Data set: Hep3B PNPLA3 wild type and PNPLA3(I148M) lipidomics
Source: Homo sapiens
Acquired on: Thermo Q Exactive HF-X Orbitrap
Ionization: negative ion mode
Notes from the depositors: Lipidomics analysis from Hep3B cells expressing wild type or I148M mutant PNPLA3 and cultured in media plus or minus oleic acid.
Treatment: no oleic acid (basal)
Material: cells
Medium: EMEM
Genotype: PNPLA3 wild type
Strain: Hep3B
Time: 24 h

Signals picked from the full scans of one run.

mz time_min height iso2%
766.525 8.87 9.2e4 -
204.879 8.87 8.8e4 -
791.613 8.87 8.0e4 -
903.480 8.87 7.3e4 -
773.642 8.87 6.9e4 -
204.885 8.87 6.5e4 -
205.131 8.87 5.8e4 -
233.930 8.87 5.5e4 -
265.148 8.87 5.4e4 -
383.353 8.87 4.8e4 -
214.388 8.89 1.9e5 -
826.398 8.89 1.5e5 -
812.725 8.89 1.3e5 -
1024.483 8.89 1.2e5 -
326.187 8.89 8.7e4 -
827.414 8.89 8.5e4 -
820.950 8.89 7.6e4 -
715.613 8.89 7.4e4 -
1663.029 8.89 6.9e4 -
820.406 8.89 6.5e4 -
302.828 8.89 5.8e4 -
311.223 8.89 5.5e4 -
1001.486 8.89 5.1e4 -
483.441 8.89 4.9e4 -
811.582 8.90 3.0e5 -
829.592 8.90 2.0e5 -
727.600 8.90 1.5e5 -
481.332 8.90 1.2e5 -
861.592 8.90 1.0e5 -
297.162 8.90 7.0e4 -
1494.053 8.90 6.8e4 -
826.530 8.90 6.4e4 -
204.940 8.90 4.0e4 -
620.451 8.92 3.2e5 -
787.522 8.92 2.2e5 -
552.463 8.92 1.5e5 -
407.169 8.92 1.5e5 -
758.506 8.92 6.0e4 -
795.588 8.93 2.7e5 -
710.476 8.93 1.4e5 -
843.505 8.93 1.3e5 -
760.514 8.93 9.8e4 -
922.560 8.93 6.8e4 -
314.112 8.93 5.6e4 -
430.069 8.95 6.8e4 -
858.530 8.95 6.6e4 -
304.914 8.95 6.0e4 -
1257.730 8.95 4.2e4 -
923.499 8.95 4.2e4 -
1066.654 8.96 7.7e4 -
221.878 8.96 4.7e4 -
788.526 8.98 8.9e4 -
881.478 8.98 7.6e4 -
368.961 8.98 6.1e4 -
218.877 8.98 4.2e4 -
1354.784 8.99 2.5e5 32
843.558 8.99 6.7e4 -
758.542 8.99 5.2e4 -
857.530 9.01 1.3e5 -
204.970 9.02 5.0e4 -
275.076 9.02 4.7e4 -
834.510 9.02 4.3e4 -
701.584 9.04 3.2e5 -
718.574 9.04 1.2e5 -
730.467 9.04 1.0e5 -
806.498 9.06 3.3e5 -
813.491 9.06 1.9e5 16
227.981 9.06 4.6e4 -
356.144 9.06 4.3e4 -
691.555 9.06 4.0e4 -
808.521 9.07 7.5e4 -
359.071 9.07 4.8e4 -
228.994 9.07 4.7e4 -
348.954 9.07 4.3e4 -
943.447 9.07 4.2e4 -
232.931 9.07 4.1e4 -
340.203 9.07 4.0e4 -
783.518 9.08 5.7e4 -
486.997 9.08 4.3e4 -
704.466 9.10 3.4e5 21
299.919 9.10 1.9e5 -
702.587 9.10 1.5e5 -
891.520 9.10 4.5e4 -
749.598 9.12 1.9e5 -
767.487 9.12 1.8e5 -
920.442 9.12 4.6e4 -
958.503 9.12 4.2e4 -
858.473 9.13 1.2e5 -
1219.692 9.13 7.5e4 -
926.461 9.13 7.0e4 -
722.848 9.13 5.1e4 -
988.431 9.13 4.8e4 -
994.448 9.13 4.6e4 -
722.573 9.15 8.1e4 -
711.480 9.15 5.1e4 -
333.095 9.15 4.6e4 -
718.467 9.16 8.0e4 -
792.540 9.16 7.7e4 -
1423.048 9.16 5.5e4 -
243.160 9.16 4.9e4 -
722.137 9.16 4.4e4 -
329.233 9.16 4.3e4 -
852.456 9.17 6.6e4 -
943.496 9.17 5.8e4 -
310.931 9.17 4.7e4 -
802.464 9.19 1.6e5 -
794.556 9.19 1.2e5 -
875.508 9.19 7.9e4 -
844.570 9.19 6.2e4 -
663.480 9.21 1.3e5 -
716.532 9.21 1.1e5 -
784.519 9.21 7.0e4 -
870.452 9.21 4.6e4 -
657.499 9.24 1.3e5 -
559.400 9.24 5.8e4 -
634.446 9.25 1.6e5 -
868.570 9.25 6.3e4 -
731.485 9.26 7.5e4 -
788.525 9.26 4.4e4 -
1054.653 9.28 2.0e5 -
916.533 9.28 7.6e4 -
859.529 9.28 4.3e4 -
285.207 9.28 4.2e4 -
265.148 9.28 4.1e4 -
241.108 9.28 4.1e4 -
678.471 9.30 6.0e4 -
953.481 9.30 5.3e4 -
692.465 9.30 4.0e4 -
885.492 9.31 6.8e4 -
682.619 9.31 5.6e4 -
1014.446 9.31 5.6e4 -
831.503 9.33 1.2e5 -
690.499 9.33 7.5e4 -
1287.741 9.33 6.6e4 -
703.590 9.33 5.9e4 -
889.521 9.33 4.4e4 -
756.483 9.34 1.6e5 -
952.475 9.34 8.0e4 -
239.128 9.34 4.9e4 -
269.212 9.34 4.8e4 -
679.473 9.34 4.1e4 -
949.507 9.35 3.1e5 -
940.566 9.35 2.6e5 -
1017.493 9.35 1.1e5 -
730.467 9.35 1.1e5 -
896.467 9.35 1.0e5 -
813.541 9.35 9.5e4 -
839.505 9.35 9.0e4 -
750.605 9.35 8.7e4 -
1585.034 9.35 6.0e4 -
839.619 9.35 5.4e4 -
1464.005 9.35 5.3e4 -
826.521 9.35 5.0e4 -
1085.482 9.37 6.5e4 -
387.103 9.37 5.5e4 -
226.965 9.37 5.1e4 -
409.311 9.37 4.9e4 -
694.503 9.39 6.0e4 -
791.613 9.39 5.2e4 -
918.547 9.39 5.2e4 -
271.228 9.39 4.6e4 -
742.549 9.40 2.6e5 -
817.504 9.40 2.4e5 -
754.504 9.40 1.5e5 -
748.592 9.40 9.5e4 -
764.505 9.40 7.7e4 -
630.449 9.40 5.7e4 -
744.484 9.40 5.0e4 -
211.097 9.40 4.5e4 -
831.647 9.40 4.2e4 -
924.576 9.41 8.3e4 -
878.472 9.41 7.9e4 -
748.143 9.41 4.8e4 -
842.632 9.41 4.1e4 -
1452.027 9.43 7.1e4 -
804.576 9.43 5.2e4 -
742.581 9.43 5.0e4 -
356.144 9.43 4.6e4 -
378.918 9.43 4.2e4 -
866.516 9.44 2.1e5 16
743.551 9.44 1.0e5 -
975.522 9.44 9.5e4 -
946.458 9.44 5.3e4 -
256.955 9.44 4.8e4 -
728.449 9.44 4.3e4 -
908.486 9.46 4.8e4 -
229.144 9.46 4.6e4 -
884.488 9.48 1.4e5 -
934.504 9.48 6.8e4 -
230.986 9.48 5.8e4 -
757.486 9.48 5.6e4 -
1479.045 9.48 5.1e4 -
242.994 9.48 4.0e4 -
680.466 9.49 3.1e5 -
369.337 9.49 6.0e4 -
778.542 9.49 5.4e4 -
401.082 9.49 4.1e4 -
608.451 9.50 6.8e4 -
1363.036 9.50 5.1e4 -
1019.223 9.50 4.9e4 -
344.979 9.52 9.3e4 -
875.490 9.52 8.8e4 -
828.480 9.54 3.5e5 15
804.531 9.54 1.6e5 -
652.456 9.54 1.2e5 -
786.531 9.54 1.0e5 -
890.449 9.54 9.7e4 -
295.228 9.54 5.5e4 -
236.930 9.54 4.6e4 -
869.519 9.55 1.5e5 -
964.454 9.55 8.2e4 -
1536.026 9.55 7.8e4 -
978.492 9.55 5.2e4 -
315.254 9.55 4.9e4 -
721.551 9.56 3.1e5 -
896.468 9.56 1.4e5 -
778.464 9.56 1.3e5 -
706.466 9.56 8.9e4 -
744.519 9.56 6.6e4 -
783.586 9.56 4.8e4 -
299.259 9.56 3.9e4 -
827.554 9.58 1.6e5 -
715.512 9.58 1.3e5 -
910.504 9.58 1.3e5 -
874.484 9.58 8.5e4 -
895.536 9.58 6.6e4 -
813.549 9.58 5.7e4 -
302.832 9.58 5.4e4 -
1478.044 9.58 5.2e4 -
764.607 9.58 5.0e4 -
777.539 9.59 2.8e5 -
774.612 9.59 7.6e4 -
831.646 9.59 5.1e4 -
595.325 9.59 5.0e4 -
846.453 9.59 4.5e4 -
530.310 9.59 4.1e4 -
904.487 9.61 7.1e4 -
242.176 9.61 5.8e4 -
840.509 9.61 4.4e4 -
922.484 9.61 4.3e4 -
901.507 9.63 1.2e5 -
1021.220 9.63 7.2e4 -
214.386 9.64 1.5e5 -
223.028 9.64 1.2e5 -
911.508 9.64 7.0e4 -
782.534 9.64 6.5e4 -
960.520 9.64 5.3e4 -
798.596 9.64 4.1e4 -
269.212 9.64 4.0e4 -
892.532 9.65 2.1e5 -
854.495 9.65 1.2e5 -
239.059 9.65 1.1e5 -
812.545 9.65 8.0e4 -
871.539 9.65 7.3e4 -
313.078 9.65 6.3e4 -
1563.041 9.67 4.8e4 -
409.311 9.67 4.3e4 -
573.416 9.68 1.3e5 -
860.590 9.68 8.5e4 -
313.238 9.68 7.1e4 -
793.503 9.70 3.2e5 -
1084.663 9.70 3.0e5 -
1587.046 9.70 1.4e5 -
1061.480 9.70 7.4e4 -
1339.733 9.70 5.7e4 -
1716.041 9.71 1.9e5 42
993.493 9.71 1.7e5 -
1595.017 9.71 1.7e5 71
987.477 9.71 1.4e5 -
850.248 9.71 1.1e5 -
214.380 9.71 8.2e4 -
762.530 9.71 8.0e4 -
329.233 9.71 6.4e4 -
214.389 9.73 2.4e5 -
872.467 9.73 1.3e5 -
1225.742 9.73 1.2e5 -
681.615 9.73 1.1e5 -
239.092 9.73 7.4e4 -
805.483 9.74 2.2e5 -
221.154 9.74 9.9e4 -
765.576 9.74 8.8e4 -
744.596 9.74 6.0e4 -
727.600 9.76 1.5e5 -
1743.059 9.76 1.5e5 -
1621.033 9.76 1.2e5 -
212.910 9.76 7.8e4 -
220.884 9.76 6.7e4 -
207.088 9.76 6.5e4 -
1768.072 9.77 1.9e5 -
794.556 9.77 1.2e5 -
883.063 9.77 1.1e5 -
1613.062 9.77 9.8e4 -
1617.019 9.77 8.1e4 -
1572.087 9.77 7.8e4 -
248.953 9.77 6.1e4 -
211.097 9.77 6.0e4 -
875.932 9.79 1.1e5 -
891.237 9.79 1.1e5 -
1081.479 9.79 1.0e5 -
229.144 9.79 4.9e4 -
900.576 9.80 3.2e5 -
1019.509 9.80 2.9e5 19
1013.492 9.80 1.5e5 -
743.635 9.80 9.4e4 -
482.335 9.80 5.9e4 -
645.498 9.80 5.4e4 -
474.286 9.82 7.1e4 -
228.905 9.82 5.1e4 -
315.254 9.82 4.3e4 -
859.585 9.83 1.2e5 -
1087.495 9.83 1.1e5 -
707.466 9.83 8.1e4 -
839.619 9.83 6.9e4 -
295.228 9.85 5.8e4 -
232.986 9.85 5.5e4 -
215.128 9.85 5.0e4 -
299.259 9.85 4.1e4 -
869.532 9.86 1.0e5 -
922.611 9.86 9.6e4 -
1668.041 9.86 5.9e4 -
910.505 9.86 5.8e4 -
801.478 9.86 5.3e4 -
806.534 9.86 4.0e4 -
269.132 9.86 3.9e4 -
816.501 9.88 8.8e4 -
313.238 9.88 6.6e4 -
239.128 9.88 5.0e4 -
754.464 9.89 2.7e5 -
872.467 9.89 1.6e5 25
866.451 9.89 1.5e5 -
940.455 9.89 8.1e4 -
271.228 9.89 4.6e4 -
409.311 9.89 4.2e4 -
901.503 9.89 4.0e4 -
227.092 9.89 4.0e4 -
850.487 9.91 1.7e5 -
787.476 9.91 1.1e5 -
822.452 9.91 9.5e4 -
695.466 9.91 8.2e4 -
788.513 9.91 6.6e4 -
776.158 9.91 4.7e4 -
868.532 9.92 1.8e5 -
718.482 9.92 1.3e5 -
740.524 9.92 1.2e5 -
816.435 9.92 7.3e4 -
890.439 9.92 6.2e4 -
934.439 9.92 6.0e4 -
870.586 9.92 4.9e4 -
771.576 9.92 4.9e4 -
763.562 9.94 2.4e5 -
800.473 9.94 1.1e5 -
735.585 9.94 9.0e4 -
736.588 9.94 8.8e4 -
645.450 9.94 5.8e4 -
326.188 9.94 5.7e4 -
264.934 9.94 5.1e4 -
581.138 9.94 4.5e4 -
780.481 9.97 1.3e5 -
760.494 9.97 1.1e5 -
747.564 9.97 8.0e4 -
923.615 9.97 5.6e4 -
676.492 9.98 1.1e5 -
898.482 9.98 7.5e4 -
216.879 9.98 4.9e4 -
730.548 10.00 2.3e5 -
830.496 10.00 1.6e5 -
1512.025 10.00 8.0e4 -
809.562 10.00 4.9e4 -
862.560 10.01 3.3e5 -
785.537 10.01 2.1e5 -
1562.042 10.01 5.8e4 -
619.467 10.01 4.9e4 -
529.390 10.03 1.2e5 -
1589.061 10.03 7.6e4 -
1090.477 10.03 6.7e4 -
1297.761 10.03 6.2e4 -
960.520 10.04 3.5e5 -
731.552 10.04 1.4e5 -
876.571 10.04 1.1e5 -
1529.056 10.04 6.7e4 -
763.509 10.06 3.5e5 -
835.532 10.06 3.4e5 -
759.565 10.06 1.7e5 -
825.622 10.06 1.7e5 -
766.530 10.06 1.4e5 -
1672.077 10.06 1.4e5 -
938.525 10.06 1.1e5 -
206.387 10.06 7.2e4 -
383.353 10.06 6.7e4 -
954.503 10.07 3.0e5 -
845.520 10.07 1.7e5 -
926.592 10.07 1.2e5 -
206.136 10.07 1.2e5 -
1028.508 10.07 1.2e5 -
206.142 10.07 1.2e5 -
1580.088 10.07 1.0e5 -
908.506 10.07 9.9e4 -
1022.490 10.07 8.9e4 -
206.392 10.07 6.7e4 -
1850.221 10.07 5.9e4 -
